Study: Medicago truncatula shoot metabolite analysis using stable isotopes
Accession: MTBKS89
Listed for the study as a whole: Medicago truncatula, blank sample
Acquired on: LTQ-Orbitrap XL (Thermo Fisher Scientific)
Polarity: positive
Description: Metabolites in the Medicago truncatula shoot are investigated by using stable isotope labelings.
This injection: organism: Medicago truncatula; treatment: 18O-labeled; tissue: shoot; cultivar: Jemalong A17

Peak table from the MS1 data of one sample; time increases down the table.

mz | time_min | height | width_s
677.416 | 26.19 | 3.7e5 | 9
441.161 | 26.19 | 3.7e5 | 9
108.169 | 26.19 | 3.7e5 | 9
481.344 | 26.19 | 3.5e5 | 9
809.458 | 26.19 | 3.5e5 | 9
665.404 | 26.19 | 3.4e5 | 9
526.748 | 26.19 | 3.3e5 | 12
825.453 | 26.19 | 3.3e5 | 9
463.333 | 26.19 | 3.0e5 | 9
993.493 | 26.19 | 2.9e5 | 12
511.343 | 26.19 | 2.7e5 | 9
976.509 | 26.19 | 2.6e5 | 12
1057.468 | 26.19 | 2.5e5 | 12
797.433 | 26.19 | 2.4e5 | 9
986.534 | 26.19 | 2.4e5 | 12
547.262 | 26.19 | 2.1e5 | 12
837.465 | 26.19 | 2.1e5 | 9
505.233 | 26.19 | 2.0e5 | 12
992.491 | 26.19 | 2.0e5 | 9
185.115 | 26.19 | 1.9e5 | 12
527.349 | 26.19 | 1.9e5 | 12
108.280 | 26.19 | 1.9e5 | 9
693.411 | 26.19 | 1.8e5 | 14
525.746 | 26.19 | 1.8e5 | 12
813.428 | 26.19 | 1.7e5 | 9
663.400 | 26.19 | 1.6e5 | 9
965.499 | 26.19 | 1.5e5 | 9
953.501 | 26.19 | 1.5e5 | 9
675.410 | 26.19 | 1.5e5 | 12
107.946 | 26.19 | 1.5e5 | 9
981.468 | 26.19 | 1.4e5 | 12
807.454 | 26.19 | 1.3e5 | 12
681.385 | 26.19 | 1.2e5 | 12
461.329 | 26.19 | 1.1e5 | 9
835.461 | 26.19 | 1.1e5 | 9
519.733 | 26.19 | 1.1e5 | 9
992.416 | 26.23 | 4.2e5 | 9
1001.460 | 26.27 | 1.9e5 | 9
799.362 | 26.27 | 1.2e5 | 7
803.181 | 26.31 | 6.7e5 | 11
617.366 | 26.31 | 2.5e5 | 16
615.362 | 26.31 | 1.6e5 | 33
801.177 | 26.31 | 1.4e5 | 9
532.232 | 26.34 | 6.2e5 | 9
530.227 | 26.34 | 4.8e5 | 9
655.300 | 26.34 | 3.9e5 | 14
653.296 | 26.34 | 2.9e5 | 12
569.153 | 26.34 | 2.4e5 | 9
528.223 | 26.34 | 1.7e5 | 9
610.358 | 26.34 | 1.5e5 | 9
573.316 | 26.34 | 1.1e5 | 12
553.217 | 26.38 | 1.3e5 | 9
997.502 | 26.42 | 6.1e5 | 10
1018.537 | 26.42 | 6.1e5 | 10
520.232 | 26.42 | 4.4e5 | 10
1016.533 | 26.42 | 3.9e5 | 10
839.457 | 26.42 | 3.9e5 | 10
519.230 | 26.42 | 3.1e5 | 10
837.453 | 26.42 | 2.7e5 | 10
987.481 | 26.42 | 2.7e5 | 10
1023.493 | 26.42 | 2.6e5 | 10
1014.529 | 26.42 | 2.0e5 | 10
524.296 | 26.42 | 1.8e5 | 10
1021.488 | 26.42 | 1.8e5 | 10
518.228 | 26.42 | 1.8e5 | 10
529.251 | 26.42 | 1.5e5 | 10
835.449 | 26.42 | 1.5e5 | 7
1019.484 | 26.42 | 1.2e5 | 7
1012.525 | 26.42 | 1.1e5 | 10
711.281 | 26.46 | 2.7e5 | 10
977.521 | 26.46 | 1.8e5 | 10
1251.566 | 26.46 | 1.5e5 | 10
1383.608 | 26.46 | 1.3e5 | 10
1119.523 | 26.46 | 1.2e5 | 10
671.284 | 26.50 | 2.7e5 | 12
491.199 | 26.50 | 2.1e5 | 12
486.244 | 26.50 | 1.6e5 | 9
669.280 | 26.50 | 1.6e5 | 12
302.160 | 26.50 | 1.4e5 | 9
637.290 | 26.54 | 6.1e5 | 9
483.148 | 26.54 | 4.1e5 | 11
635.285 | 26.54 | 4.1e5 | 9
250.060 | 26.54 | 1.8e5 | 11
633.281 | 26.54 | 1.6e5 | 9
443.155 | 26.54 | 1.4e5 | 11
668.384 | 26.58 | 2.9e5 | 9
1249.613 | 26.58 | 1.7e5 | 9
1247.608 | 26.58 | 1.4e5 | 9
673.340 | 26.61 | 2.4e5 | 11
385.232 | 26.61 | 1.3e5 | 9
1105.580 | 26.61 | 1.1e5 | 9
651.280 | 26.65 | 6.5e5 | 9
649.276 | 26.65 | 1.6e5 | 11
465.234 | 26.65 | 1.3e5 | 11
530.216 | 26.69 | 5.1e5 | 8
528.212 | 26.69 | 2.6e5 | 11
231.050 | 26.72 | 5.9e5 | 10
986.517 | 26.72 | 5.7e5 | 8
530.306 | 26.72 | 4.9e5 | 10
523.196 | 26.72 | 4.0e5 | 10
483.244 | 26.72 | 3.9e5 | 10
969.490 | 26.72 | 3.0e5 | 8
127.039 | 26.72 | 2.8e5 | 18
504.222 | 26.72 | 2.7e5 | 8
105.018 | 26.72 | 2.3e5 | 10
111.117 | 26.72 | 2.1e5 | 10
233.080 | 26.72 | 2.1e5 | 10
984.513 | 26.72 | 2.0e5 | 8
129.128 | 26.72 | 1.9e5 | 10
261.099 | 26.72 | 1.7e5 | 10
210.047 | 26.72 | 1.2e5 | 10
323.123 | 26.72 | 1.2e5 | 10
467.238 | 26.72 | 1.0e5 | 10
204.059 | 26.72 | 1.0e5 | 8
620.256 | 26.75 | 1.5e5 | 10
500.260 | 26.75 | 1.4e5 | 13
361.184 | 26.79 | 2.2e5 | 10
356.228 | 26.79 | 2.1e5 | 10
572.249 | 26.82 | 2.3e5 | 8
1127.526 | 26.82 | 1.5e5 | 8
985.539 | 26.86 | 6.7e5 | 10
983.535 | 26.86 | 5.3e5 | 10
977.522 | 26.86 | 3.2e5 | 10
571.260 | 26.89 | 5.4e5 | 9
351.129 | 26.89 | 4.7e5 | 9
305.107 | 26.89 | 4.2e5 | 9
369.140 | 26.89 | 3.3e5 | 9
1158.540 | 26.89 | 3.2e5 | 7
609.208 | 26.89 | 3.1e5 | 9
395.119 | 26.89 | 2.6e5 | 9
177.149 | 26.89 | 2.6e5 | 11
425.202 | 26.89 | 2.2e5 | 9
590.234 | 26.89 | 2.0e5 | 7
247.045 | 26.89 | 1.8e5 | 9
317.123 | 26.89 | 1.7e5 | 9
276.086 | 26.89 | 1.7e5 | 9
333.118 | 26.89 | 1.5e5 | 9
1141.514 | 26.89 | 1.4e5 | 12
268.575 | 26.89 | 1.4e5 | 9
201.040 | 26.89 | 1.4e5 | 9
377.108 | 26.89 | 1.2e5 | 9
1251.566 | 26.89 | 1.1e5 | 7
588.196 | 26.92 | 5.9e5 | 9
461.200 | 26.92 | 5.0e5 | 9
549.150 | 26.92 | 4.0e5 | 9
593.151 | 26.92 | 2.8e5 | 9
586.191 | 26.92 | 2.4e5 | 9
325.263 | 26.92 | 2.1e5 | 9
529.313 | 26.92 | 1.6e5 | 9
456.245 | 26.92 | 1.5e5 | 9
485.312 | 26.92 | 1.5e5 | 9
591.147 | 26.92 | 1.3e5 | 11
305.061 | 26.92 | 1.2e5 | 9
307.252 | 26.92 | 1.2e5 | 22
728.291 | 26.92 | 1.2e5 | 9
771.166 | 26.92 | 1.1e5 | 11
305.248 | 26.92 | 1.1e5 | 9
773.171 | 26.95 | 3.3e5 | 11
615.313 | 26.95 | 1.1e5 | 11
207.159 | 26.98 | 6.1e5 | 10
252.217 | 26.98 | 4.0e5 | 10
516.302 | 26.98 | 3.8e5 | 8
501.322 | 26.98 | 2.2e5 | 10
663.375 | 26.98 | 1.8e5 | 10
511.343 | 26.98 | 1.3e5 | 10
673.396 | 26.98 | 1.1e5 | 8
579.227 | 27.01 | 5.2e5 | 8
224.186 | 27.01 | 3.4e5 | 13
229.141 | 27.01 | 3.1e5 | 10
614.323 | 27.01 | 1.0e5 | 8
1119.524 | 27.05 | 3.9e5 | 12
1237.587 | 27.05 | 3.7e5 | 9
483.244 | 27.05 | 3.4e5 | 12
635.265 | 27.05 | 2.2e5 | 12
505.226 | 27.05 | 1.7e5 | 12
1136.550 | 27.05 | 1.7e5 | 12
569.153 | 27.05 | 1.1e5 | 11
673.300 | 27.05 | 1.1e5 | 9
503.337 | 27.09 | 6.9e5 | 9
679.370 | 27.09 | 5.9e5 | 9
825.428 | 27.09 | 5.8e5 | 9
457.332 | 27.09 | 5.6e5 | 9
1243.537 | 27.09 | 5.2e5 | 9
1101.539 | 27.09 | 3.6e5 | 9
1233.581 | 27.09 | 3.6e5 | 12
636.268 | 27.09 | 3.0e5 | 12
650.768 | 27.09 | 2.5e5 | 9
1250.608 | 27.09 | 2.4e5 | 12
1099.534 | 27.09 | 2.3e5 | 9
1231.577 | 27.09 | 2.1e5 | 12
1248.603 | 27.09 | 2.0e5 | 12
969.496 | 27.09 | 1.7e5 | 9
811.412 | 27.09 | 1.7e5 | 9
661.359 | 27.09 | 1.3e5 | 9
967.491 | 27.09 | 1.2e5 | 9
515.363 | 27.09 | 1.2e5 | 14
465.349 | 27.09 | 1.2e5 | 12
1107.522 | 27.09 | 1.1e5 | 9
1097.530 | 27.09 | 1.1e5 | 14
1229.572 | 27.09 | 1.1e5 | 9
121.057 | 27.09 | 1.0e5 | 9
649.395 | 27.09 | 1.0e5 | 9
500.259 | 27.13 | 3.5e5 | 12
465.222 | 27.13 | 3.0e5 | 12
483.233 | 27.13 | 2.1e5 | 14
505.215 | 27.13 | 2.1e5 | 12
438.223 | 27.13 | 1.1e5 | 10
573.316 | 27.17 | 3.1e5 | 10
1085.555 | 27.17 | 2.0e5 | 12
544.207 | 27.17 | 1.2e5 | 12
1083.550 | 27.17 | 1.0e5 | 12
805.185 | 27.21 | 3.7e5 | 14
567.137 | 27.21 | 2.4e5 | 10
428.213 | 27.21 | 2.4e5 | 10
685.311 | 27.21 | 2.3e5 | 12
803.181 | 27.21 | 1.8e5 | 10
1236.628 | 27.21 | 1.7e5 | 10
629.278 | 27.21 | 1.7e5 | 10
1075.533 | 27.21 | 1.6e5 | 12
628.276 | 27.21 | 1.6e5 | 10
433.168 | 27.21 | 1.5e5 | 10
1219.601 | 27.21 | 1.4e5 | 10
565.133 | 27.21 | 1.3e5 | 10
1234.623 | 27.21 | 1.1e5 | 10
1217.597 | 27.21 | 1.0e5 | 12
461.200 | 27.25 | 2.2e5 | 9
516.302 | 27.25 | 1.2e5 | 9
611.341 | 27.29 | 3.0e5 | 12
167.013 | 27.29 | 2.4e5 | 115
542.270 | 27.29 | 1.7e5 | 9
773.170 | 27.33 | 3.3e5 | 12
777.368 | 27.33 | 2.6e5 | 9
885.362 | 27.33 | 1.9e5 | 9
113.096 | 27.33 | 1.8e5 | 12
262.101 | 27.33 | 1.7e5 | 12
609.337 | 27.33 | 1.2e5 | 12
500.271 | 27.37 | 4.1e5 | 12
505.226 | 27.37 | 2.3e5 | 12
508.234 | 27.37 | 1.5e5 | 12
333.145 | 27.40 | 2.4e5 | 12
974.497 | 27.40 | 1.8e5 | 12
665.390 | 27.40 | 1.2e5 | 14
443.216 | 27.44 | 1.4e5 | 9
839.480 | 27.44 | 1.2e5 | 9
837.476 | 27.44 | 1.1e5 | 9
679.370 | 27.48 | 7.0e5 | 19
759.340 | 27.48 | 4.3e5 | 10
737.358 | 27.48 | 3.8e5 | 10
752.380 | 27.48 | 3.5e5 | 12
811.412 | 27.48 | 2.4e5 | 17
661.359 | 27.48 | 2.0e5 | 19
549.150 | 27.48 | 1.7e5 | 12
757.336 | 27.48 | 1.6e5 | 10
575.305 | 27.48 | 1.6e5 | 10
735.354 | 27.48 | 1.5e5 | 10
607.228 | 27.48 | 1.2e5 | 10
388.156 | 27.48 | 1.1e5 | 12
605.224 | 27.48 | 1.1e5 | 10
637.262 | 27.48 | 1.0e5 | 10
1111.494 | 27.52 | 4.7e5 | 17
551.154 | 27.52 | 4.1e5 | 12
1235.571 | 27.52 | 1.5e5 | 10
649.395 | 27.52 | 1.3e5 | 17
615.353 | 27.52 | 1.2e5 | 19
457.332 | 27.56 | 7.0e5 | 19
969.496 | 27.56 | 6.0e5 | 12
1116.560 | 27.56 | 5.6e5 | 10
519.139 | 27.56 | 5.1e5 | 12
584.747 | 27.56 | 5.1e5 | 12
967.492 | 27.56 | 4.7e5 | 10
465.349 | 27.56 | 3.9e5 | 10
590.760 | 27.56 | 3.9e5 | 12
1097.530 | 27.56 | 3.7e5 | 10
691.395 | 27.56 | 3.5e5 | 10
837.453 | 27.56 | 3.4e5 | 12
513.359 | 27.56 | 3.4e5 | 10
1114.556 | 27.56 | 3.3e5 | 10
570.246 | 27.56 | 3.0e5 | 12
1121.516 | 27.56 | 2.8e5 | 10
965.487 | 27.56 | 2.5e5 | 10
689.391 | 27.56 | 2.4e5 | 10
589.757 | 27.56 | 2.4e5 | 12
835.449 | 27.56 | 2.4e5 | 10
463.345 | 27.56 | 2.4e5 | 10
1095.526 | 27.56 | 2.0e5 | 10
511.354 | 27.56 | 2.0e5 | 12
1119.511 | 27.56 | 1.7e5 | 10
569.244 | 27.56 | 1.7e5 | 15
1104.549 | 27.56 | 1.7e5 | 10
687.387 | 27.56 | 1.5e5 | 10
588.755 | 27.56 | 1.4e5 | 10
1112.552 | 27.56 | 1.4e5 | 10
833.445 | 27.56 | 1.3e5 | 12
568.242 | 27.56 | 1.3e5 | 12
823.438 | 27.56 | 1.1e5 | 12
805.185 | 27.61 | 1.8e5 | 14
517.135 | 27.61 | 1.4e5 | 12
651.411 | 27.61 | 1.1e5 | 7
858.449 | 27.65 | 2.2e5 | 9
1085.555 | 27.69 | 2.9e5 | 11
1104.586 | 27.69 | 2.0e5 | 9
1102.581 | 27.69 | 1.7e5 | 9
563.257 | 27.69 | 1.7e5 | 9
1083.551 | 27.69 | 1.5e5 | 11
562.254 | 27.69 | 1.5e5 | 9
443.217 | 27.69 | 1.2e5 | 11
955.516 | 27.69 | 1.2e5 | 12
1100.576 | 27.69 | 1.1e5 | 9
381.165 | 27.72 | 6.8e5 | 9
469.229 | 27.72 | 4.3e5 | 11
486.255 | 27.72 | 3.5e5 | 9
1075.534 | 27.72 | 2.6e5 | 11
453.222 | 27.72 | 2.5e5 | 9
710.291 | 27.72 | 2.1e5 | 9
491.211 | 27.72 | 1.9e5 | 11
211.049 | 27.72 | 1.8e5 | 9
363.154 | 27.72 | 1.7e5 | 9
397.160 | 27.72 | 1.7e5 | 9
379.160 | 27.72 | 1.4e5 | 9
516.291 | 27.72 | 1.3e5 | 11
223.179 | 27.72 | 1.2e5 | 9
255.093 | 27.72 | 1.2e5 | 9
610.358 | 27.80 | 5.9e5 | 11
608.353 | 27.80 | 2.4e5 | 11
307.137 | 27.80 | 1.6e5 | 11
297.130 | 27.80 | 1.6e5 | 11
555.306 | 27.83 | 3.7e5 | 13
305.248 | 27.83 | 3.0e5 | 11
613.309 | 27.83 | 2.9e5 | 11
553.302 | 27.83 | 1.4e5 | 11
325.263 | 27.83 | 1.3e5 | 11
287.237 | 27.83 | 1.2e5 | 13
615.354 | 27.87 | 6.8e5 | 11
976.444 | 27.87 | 5.5e5 | 11
649.395 | 27.87 | 5.4e5 | 11
633.364 | 27.87 | 5.0e5 | 11
391.166 | 27.87 | 4.5e5 | 9
781.438 | 27.87 | 3.7e5 | 13
331.145 | 27.87 | 3.2e5 | 9
485.327 | 27.87 | 3.0e5 | 11
465.349 | 27.87 | 2.8e5 | 13
389.162 | 27.87 | 2.5e5 | 9
635.380 | 27.87 | 2.3e5 | 11
106.386 | 27.87 | 2.3e5 | 11
1041.423 | 27.87 | 2.1e5 | 13
969.496 | 27.87 | 2.0e5 | 13
329.141 | 27.87 | 2.0e5 | 9
108.278 | 27.87 | 2.0e5 | 13
691.395 | 27.87 | 2.0e5 | 11
696.396 | 27.87 | 1.8e5 | 11
986.523 | 27.87 | 1.7e5 | 13
502.275 | 27.87 | 1.6e5 | 13
439.321 | 27.87 | 1.5e5 | 11
1357.733 | 27.87 | 1.5e5 | 9
279.108 | 27.87 | 1.5e5 | 15
421.311 | 27.87 | 1.4e5 | 11
674.257 | 27.87 | 1.3e5 | 13
643.349 | 27.87 | 1.3e5 | 11
837.453 | 27.87 | 1.3e5 | 13
463.345 | 27.87 | 1.2e5 | 15
689.391 | 27.87 | 1.2e5 | 11
939.460 | 27.87 | 1.2e5 | 13
106.497 | 27.87 | 1.2e5 | 11
1016.507 | 27.87 | 1.1e5 | 11
507.231 | 27.87 | 1.1e5 | 13
967.492 | 27.87 | 1.1e5 | 13
793.402 | 27.87 | 1.0e5 | 11
665.390 | 27.90 | 3.0e5 | 13
637.290 | 27.90 | 2.4e5 | 11
515.363 | 27.90 | 2.3e5 | 15
635.285 | 27.90 | 2.0e5 | 11
515.382 | 27.90 | 1.7e5 | 11
513.378 | 27.90 | 1.1e5 | 11
943.491 | 27.97 | 5.3e5 | 11
542.281 | 27.97 | 4.4e5 | 11
960.518 | 27.97 | 2.4e5 | 11
575.214 | 27.97 | 1.3e5 | 9
811.449 | 27.97 | 1.2e5 | 11
953.512 | 27.97 | 1.2e5 | 11
525.255 | 27.97 | 1.2e5 | 11
981.519 | 28.01 | 6.6e5 | 9
977.510 | 28.01 | 5.7e5 | 9
955.516 | 28.01 | 2.2e5 | 11
547.237 | 28.01 | 1.6e5 | 11
1221.592 | 28.01 | 1.5e5 | 11
282.104 | 28.01 | 1.3e5 | 9
1089.512 | 28.01 | 1.0e5 | 11
514.208 | 28.05 | 1.4e5 | 9
1106.539 | 28.05 | 1.3e5 | 9
1002.491 | 28.13 | 6.0e5 | 9
997.491 | 28.13 | 5.0e5 | 9
512.210 | 28.13 | 3.5e5 | 9
995.487 | 28.13 | 3.4e5 | 9
1007.447 | 28.13 | 2.5e5 | 9
528.266 | 28.13 | 1.9e5 | 9
993.482 | 28.13 | 1.8e5 | 9
1014.517 | 28.13 | 1.6e5 | 9
518.223 | 28.13 | 1.0e5 | 9
959.523 | 28.17 | 3.1e5 | 12
967.542 | 28.17 | 1.8e5 | 9
